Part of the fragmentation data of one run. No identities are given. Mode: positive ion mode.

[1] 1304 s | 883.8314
mz,RelativeIntensity
591.085,999
611.213,574
864.793,352
246.988,267
865.411,168
592.138,123
524.327,92
866.234,67
525.041,66
863.634,43
731.481,39
523.416,30
799.298,19
867.431,15
543.114,11

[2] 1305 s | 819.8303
mz,RelativeIntensity
527.121,999
800.754,627
667.307,421
528.154,110
453.176,59
803.279,54
802.206,36
729.309,34
817.299,26
747.429,26
523.026,19
649.289,10

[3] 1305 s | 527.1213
mz,RelativeIntensity
172.910,999
453.089,547
154.978,247
247.078,130
435.163,99
509.166,86
373.239,72
355.064,58
337.240,39
210.958,29
183.046,24
454.179,23
113.126,21
141.103,20
229.104,20
196.922,20
126.999,19
169.083,15
224.842,14
209.068,11

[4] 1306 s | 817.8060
mz,RelativeIntensity
799.197,999
815.296,319
801.312,283
800.171,241
739.393,209
740.242,100
335.273,89
575.320,83
539.229,81
782.152,77
283.140,77
527.129,74
737.453,67
457.099,63
433.007,57
537.240,55
783.088,51
386.007,41
656.326,38
325.250,35
802.377,35
681.233,31
547.171,31
434.369,31
795.930,29
358.893,29
797.903,29
371.179,25
521.376,24
649.964,24
775.336,23
341.188,23
769.042,23
326.932,22
767.740,22
475.667,21

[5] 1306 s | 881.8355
mz,RelativeIntensity
247.002,999
864.099,884
862.181,852
879.464,795
865.204,686
590.020,640
863.070,598
591.038,547
589.148,530
579.278,502
834.736,327
824.598,311
837.120,302
361.015,300
608.240,254
787.215,254
749.393,251
651.101,237
525.123,220
598.316,200
551.400,194
404.937,189
570.695,189
679.123,188
522.513,184
574.239,175
359.155,174
577.432,173
441.350,170
323.003,143
821.191,128
358.274,122
255.044,122
880.216,120
753.422,119
349.067,118

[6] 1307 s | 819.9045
mz,RelativeIntensity
527.067,999
667.313,504
800.586,410
801.304,246
453.111,89
528.081,88
803.342,74
729.279,44
802.268,41
799.404,37
747.246,27
668.387,25
523.074,23
817.383,19
798.353,10

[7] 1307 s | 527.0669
mz,RelativeIntensity
173.006,999
453.091,720
154.923,292
246.898,182
373.004,126
435.184,121
355.144,95
509.062,84
454.180,62
210.898,48
111.099,43
228.962,41
140.997,39
183.040,35
337.177,33
179.032,25
299.291,21
491.001,19
169.013,19
197.021,15
319.142,13
165.203,13
139.026,12

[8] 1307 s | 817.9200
mz,RelativeIntensity
800.312,999
799.114,752
740.434,432
739.388,422
475.130,372
801.279,355
815.529,248
755.822,247
538.619,205
457.266,198
434.247,185
473.329,181
551.192,166
521.266,155
539.230,149
527.159,109
537.230,96
719.568,93
759.812,90
693.376,86
778.384,85
205.097,75
455.017,74
470.967,74
545.249,74
694.944,72
327.188,70
372.099,70
523.491,66
705.003,63
541.120,59
203.130,54
282.981,54
625.406,52
743.016,51
564.267,50

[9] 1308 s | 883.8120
mz,RelativeIntensity
591.186,999
611.116,644
246.929,488
865.082,479
524.821,155
864.126,154
524.005,97
590.562,90
592.260,79
522.834,44
866.087,36
731.381,34
543.067,28
589.001,23
867.094,23
862.935,22
799.441,22
268.977,18
522.106,16
525.676,15
247.920,13
518.955,13
586.404,11
545.236,11
341.083,10

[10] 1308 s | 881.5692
mz,RelativeIntensity
589.267,999
862.649,402
579.388,307
879.127,263
246.903,224
847.272,190
863.369,166
865.469,153
607.250,137
606.220,107
552.347,106
848.321,101
608.611,91
549.030,86
864.408,86
591.137,86
335.240,84
710.414,81
764.910,78
787.898,78
312.987,77
543.081,76
804.356,63
604.157,62
255.017,62
372.927,61
273.227,56
297.075,55
821.721,54
577.600,54
590.146,53
772.357,53
445.175,52
740.118,51
829.135,51
661.264,44

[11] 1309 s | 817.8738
mz,RelativeIntensity
800.194,999
799.178,680
739.506,512
815.320,327
801.348,220
434.199,212
740.477,201
475.189,159
722.509,136
797.442,113
802.185,101
783.318,95
327.148,93
406.158,92
476.059,91
397.100,87
576.386,86
435.016,85
669.966,84
335.969,81
816.271,72
714.373,68
371.069,62
537.076,62
658.574,56
376.985,53
328.159,52
780.278,50
405.266,49
788.271,47
628.283,44
521.440,43
680.145,42
203.012,42
538.351,41
547.388,39

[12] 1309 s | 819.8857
mz,RelativeIntensity
527.109,999
667.401,528
800.518,482
801.279,182
453.237,74
803.485,68
528.060,67
799.554,57
729.387,46
747.317,31
802.231,17
523.224,16
817.512,13

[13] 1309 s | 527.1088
mz,RelativeIntensity
172.878,999
453.109,525
246.904,202
154.963,168
373.034,151
435.161,109
355.048,98
509.166,80
210.788,57
337.178,47
111.147,42
491.143,42
125.158,42
229.003,38
454.198,21
169.040,16
338.084,16
127.098,15
136.917,15
374.278,12
196.878,12

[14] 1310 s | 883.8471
mz,RelativeIntensity
591.091,999
611.148,653
247.015,640
865.332,283
524.337,187
864.643,179
543.217,104
525.138,102
731.452,54
523.107,53
863.934,51
592.144,51
268.993,44
522.183,32
799.213,22
248.090,22
866.361,20
589.391,19
457.291,16
586.903,15
521.483,15
519.141,13
881.186,11
867.203,11
810.937,10

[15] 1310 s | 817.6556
mz,RelativeIntensity
799.298,999
800.165,682
739.424,582
815.291,546
415.181,192
801.163,150
547.351,122
476.276,117
797.241,114
740.542,111
798.628,109
357.187,106
713.234,95
714.284,92
802.022,84
761.765,83
771.405,79
737.118,77
403.999,76
434.358,71
574.284,67
413.201,62
539.480,59
783.302,57
540.900,56
757.034,51
495.176,51
220.867,50
737.823,49
543.352,48
561.465,47
526.550,46
521.423,45
335.178,44
450.055,43
772.176,39

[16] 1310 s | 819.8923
mz,RelativeIntensity
527.107,999
800.768,563
667.440,459
528.067,104
453.227,68
803.427,59
799.636,58
802.066,34
729.265,33
747.503,28
523.365,18
246.989,17
817.453,13
668.459,13
522.618,10

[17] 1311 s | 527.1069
mz,RelativeIntensity
173.003,999
453.160,591
154.984,270
246.991,167
509.241,138
373.103,126
435.111,110
355.157,98
337.284,62
454.155,48
211.003,43
228.920,38
491.120,34
111.133,30
169.012,29
183.061,22
124.979,20
141.000,20
374.142,15
138.951,15
127.065,13
113.086,13
109.078,11

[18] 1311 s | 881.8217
mz,RelativeIntensity
246.965,999
591.174,507
589.157,263
863.274,182
865.323,181
862.535,135
880.021,117
864.561,116
520.730,99
611.319,94
879.160,88
787.313,80
579.238,76
248.068,58
845.074,56
524.472,55
753.294,51
805.085,48
681.141,45
384.110,33
841.624,33
761.283,33
593.494,32
686.222,32
598.164,31
493.559,30
536.373,29
725.425,27
605.969,26
621.854,26
599.389,25
390.956,25
604.110,24
838.328,24
659.022,24
615.306,22

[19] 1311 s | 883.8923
mz,RelativeIntensity
246.892,999
611.144,975
591.099,973
865.270,376
524.727,372
543.179,218
864.347,192
268.995,103
523.923,83
731.371,65
522.357,61
592.116,60
247.943,56
523.268,48
457.195,46
866.280,35
520.442,33
589.196,27
799.357,22
521.239,22
249.008,18
519.150,14
867.367,14
545.111,13
586.804,13
847.455,11
537.275,11

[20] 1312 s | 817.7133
mz,RelativeIntensity
799.159,999
800.180,730
815.351,472
739.295,409
801.243,348
475.297,270
721.549,224
773.029,203
740.455,151
547.178,120
521.314,116
395.211,100
283.161,99
457.390,96
520.295,70
537.177,70
539.425,69
320.228,68
759.093,67
575.209,67
342.962,65
632.236,60
685.257,59
775.506,56
434.195,56
628.418,54
370.863,54
727.590,53
535.448,50
601.982,47
588.115,46
726.137,46
415.231,44
327.967,44
321.125,44
797.972,41

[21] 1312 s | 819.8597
mz,RelativeIntensity
527.143,999
667.337,967
801.109,324
800.263,285
453.155,158
803.377,115
528.236,88
729.283,71
747.346,41
547.096,38
802.131,37
668.530,29
523.250,25
798.944,21
549.221,21
247.039,19
817.383,16
649.218,15

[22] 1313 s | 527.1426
mz,RelativeIntensity
173.018,999
453.128,475
154.999,247
246.963,183
373.070,157
355.231,132
435.176,129
509.135,98
229.006,46
210.856,34
491.266,30
337.226,22
197.006,21
125.031,20
169.178,18
141.153,17
182.817,14
356.200,13
224.966,13
122.995,13
247.979,12
112.929,11
510.252,11

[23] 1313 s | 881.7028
mz,RelativeIntensity
246.948,999
589.165,325
863.208,150
520.641,131
864.122,91
862.321,87
590.176,70
591.204,49
248.047,47
521.840,45
861.156,39
865.311,28
824.763,27
879.242,24
606.279,23
845.226,23
519.951,18
805.135,17
701.661,17
608.517,16
851.605,16
524.328,14
519.138,14
811.367,12
579.435,12
821.523,12
647.251,10

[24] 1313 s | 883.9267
mz,RelativeIntensity
246.952,999
611.234,931
591.169,518
543.017,359
864.553,277
524.162,250
524.832,184
865.312,161
268.914,157
590.552,115
522.859,110
731.493,94
247.999,61
866.275,45
248.989,37
457.247,36
521.609,35
518.981,35
863.342,34
520.353,29
592.100,28
525.536,24
609.140,22
799.231,20
589.388,18
586.422,17
451.304,16
867.568,16
881.394,15
527.222,13
585.730,13
588.686,12

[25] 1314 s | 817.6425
mz,RelativeIntensity
799.159,999
800.211,420
739.555,256
815.246,169
801.380,129
539.231,87
734.693,75
475.159,65
737.393,53
396.094,41
434.198,38
538.277,32
762.902,32
525.129,31
721.269,29
342.875,28
766.897,26
657.404,24
227.223,22
474.125,22
510.904,20
416.220,19
541.264,18
735.425,18
206.041,18
718.647,17
560.803,17
327.090,17
573.484,16
733.479,16
359.972,16
285.336,15
671.278,15
613.108,14
645.435,14
415.440,14

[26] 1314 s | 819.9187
mz,RelativeIntensity
667.356,999
527.068,969
800.931,513
453.083,145
528.213,124
803.322,107
799.804,100
729.305,87
668.355,54
547.220,52
747.375,46
246.952,43
523.132,25
522.445,23
817.303,22
549.340,21
545.154,16
649.343,16
818.386,16
525.034,12
543.175,11

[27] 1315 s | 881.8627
mz,RelativeIntensity
246.965,999
589.112,278
520.729,173
863.042,152
862.145,76
520.089,40
590.146,24
247.940,23
519.270,20
864.265,16
861.380,15
521.998,15
879.676,14
543.254,12

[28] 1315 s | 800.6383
mz,RelativeIntensity
523.154,999
524.087,295
247.021,278
717.110,122
172.956,105
333.204,90
525.124,83
661.158,76
645.350,63
687.171,56
277.131,54
718.189,47
275.185,45
505.120,41
627.292,40
703.117,32
662.199,31
688.093,30
449.248,28
647.153,27
646.424,27
229.041,27
725.232,26
453.188,25
334.227,24
247.989,24
210.949,22
798.390,22
701.179,21
743.207,19
193.088,18
385.019,18
315.214,17
704.273,17
628.318,16
165.134,16

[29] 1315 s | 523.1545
mz,RelativeIntensity
246.904,999
172.998,480
155.013,128
248.035,84
228.866,54
449.103,51
333.213,38
151.180,27
467.206,25
174.016,24
277.243,23
505.126,20
334.317,18
211.038,15
125.092,15
275.159,15
425.054,14
351.107,14
111.000,14
193.129,13
439.054,12
371.013,12
385.083,10

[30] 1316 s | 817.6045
mz,RelativeIntensity
799.259,999
739.518,496
800.178,413
801.387,270
815.449,173
545.025,130
434.344,130
543.174,113
475.111,108
729.272,88
625.297,75
406.244,74
797.994,70
783.010,64
283.232,61
708.695,61
246.861,59
415.237,58
537.192,57
520.090,54
372.020,51
547.389,45
176.828,43
453.110,43
536.577,41
798.602,39
462.803,39
457.201,38
802.097,34
480.052,32
665.148,32
765.330,31
680.004,29
572.191,29
522.246,27
195.053,27

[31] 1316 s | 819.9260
mz,RelativeIntensity
527.114,999
667.354,737
800.546,372
801.233,215
453.232,112
803.455,90
246.973,65
547.172,65
799.785,61
729.293,58
528.193,55
523.040,37
747.379,27
524.864,25
549.179,23
545.069,21
668.421,20
543.235,17
524.088,16
798.777,14
802.531,14
817.435,13
522.190,12

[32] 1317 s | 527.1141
mz,RelativeIntensity
172.903,999
453.047,526
154.959,273
247.010,198
373.072,187
355.012,137
435.170,116
509.222,78
228.933,56
454.166,52
337.318,51
210.852,43
169.015,39
491.354,35
125.101,26
139.181,22
196.809,21
140.840,20
174.039,15
373.876,13
126.955,12
223.990,12
356.102,11
510.241,10

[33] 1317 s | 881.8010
mz,RelativeIntensity
247.021,999
520.620,223
589.179,203
862.443,73
863.147,69
519.651,29
590.121,20
521.797,16
248.013,13
861.747,13

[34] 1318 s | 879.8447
mz,RelativeIntensity
247.074,999
860.134,541
579.487,321
607.347,237
877.274,198
863.468,194
724.953,177
845.286,166
580.248,155
373.089,145
723.303,140
724.273,125
844.633,117
383.303,94
551.328,88
706.102,85
806.349,80
635.535,78
613.167,71
841.071,69
605.335,69
390.162,68
340.391,66
593.438,66
408.160,64
722.171,63
603.050,61
210.988,61
734.470,60
862.633,59
832.264,58
527.360,53
355.033,52
427.164,50
435.308,50
229.132,48

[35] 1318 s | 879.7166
mz,RelativeIntensity
247.030,999
859.294,445
860.320,420
723.463,363
579.348,351
588.950,319
578.514,313
591.167,305
862.262,301
805.378,253
527.047,240
877.186,215
506.546,215
832.432,197
372.910,185
580.565,176
605.276,176
528.002,164
803.449,163
863.472,163
627.343,157
831.548,153
597.455,148
816.579,139
861.201,130
177.137,129
801.489,127
845.425,126
529.713,123
693.393,117
598.262,115
772.217,114
210.988,113
806.144,111
606.243,111
687.210,111

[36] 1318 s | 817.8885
mz,RelativeIntensity
800.175,999
799.131,852
545.235,329
247.004,170
739.413,141
520.475,127
801.267,120
815.246,114
740.511,86
527.254,74
525.166,69
547.215,59
475.177,58
537.321,55
546.111,54
797.484,53
548.326,37
524.401,36
457.245,32
434.377,28
675.540,26
370.887,26
596.537,23
539.084,23
666.119,21
391.298,20
473.314,20
406.182,19
522.253,19
398.078,18
453.287,18
521.224,17
313.307,17
476.123,16
519.325,16
522.879,16

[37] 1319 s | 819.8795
mz,RelativeIntensity
527.087,999
667.293,644
801.121,293
800.418,286
246.982,121
453.072,93
547.023,90
803.275,64
528.152,56
543.215,50
799.362,45
522.972,44
729.410,42
747.359,41
522.157,35
524.615,35
545.094,35
523.915,28
269.022,25
802.192,20
549.222,19
525.246,14
817.508,13
818.323,12
668.257,10

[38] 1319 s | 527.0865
mz,RelativeIntensity
172.912,999
453.132,519
154.865,235
246.950,190
355.018,161
373.125,152
435.148,128
509.130,87
210.993,64
337.091,58
111.104,45
197.088,37
228.929,31
182.867,23
127.000,22
141.024,19
125.072,19
113.112,15
168.954,14
178.905,13
139.047,11
151.016,11

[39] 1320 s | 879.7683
mz,RelativeIntensity
247.014,999
520.247,222
863.168,179
723.325,146
588.894,142
861.462,125
631.654,112
877.480,99
607.856,98
804.312,92
805.320,80
860.226,76
428.257,74
530.145,69
869.091,67
226.996,67
605.487,67
636.171,61
743.243,60
218.866,57
563.277,56
635.466,55
724.245,51
539.007,49
820.236,48
580.304,45
564.224,43
520.880,42
495.313,42
267.167,41
374.402,41
669.462,40
528.762,39
623.456,38
850.290,37
787.359,36

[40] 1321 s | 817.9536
mz,RelativeIntensity
799.233,999
800.206,676
246.917,459
545.127,303
520.718,149
525.180,96
527.172,82
801.127,80
524.424,70
739.471,63
815.346,51
523.054,51
434.286,45
526.169,43
406.190,43
665.300,37
522.082,36
740.441,31
475.111,26
802.235,22
391.385,21
547.196,21
519.654,16
546.285,14
248.042,14
539.153,14
727.623,12
784.429,12
468.163,11
789.588,11
453.174,10
783.074,10
589.186,10

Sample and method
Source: Natronocalculus amylovorans
MS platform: LTQ XL
Study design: Intact polar lipids of halo(alkali)philic archaea from hypersaline lakes were profiled, one run per strain. The design is a survey of lipid composition across species, with no experimental treatment.
Preparation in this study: Freeze-dried biomass extracted by modified Bligh-Dyer, redissolved in hexane:isopropanol:water, analysed by normal-phase HPLC-ion trap MS (LTQ XL).
Setting: hypersaline lake isolate
Material: archaeal biomass lipid extract
Study: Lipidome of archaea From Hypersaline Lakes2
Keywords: amylolytic natronoarchaea, sulfur-respiring haloarchaea, hypersaline lakes, lipids, archaea
Accession: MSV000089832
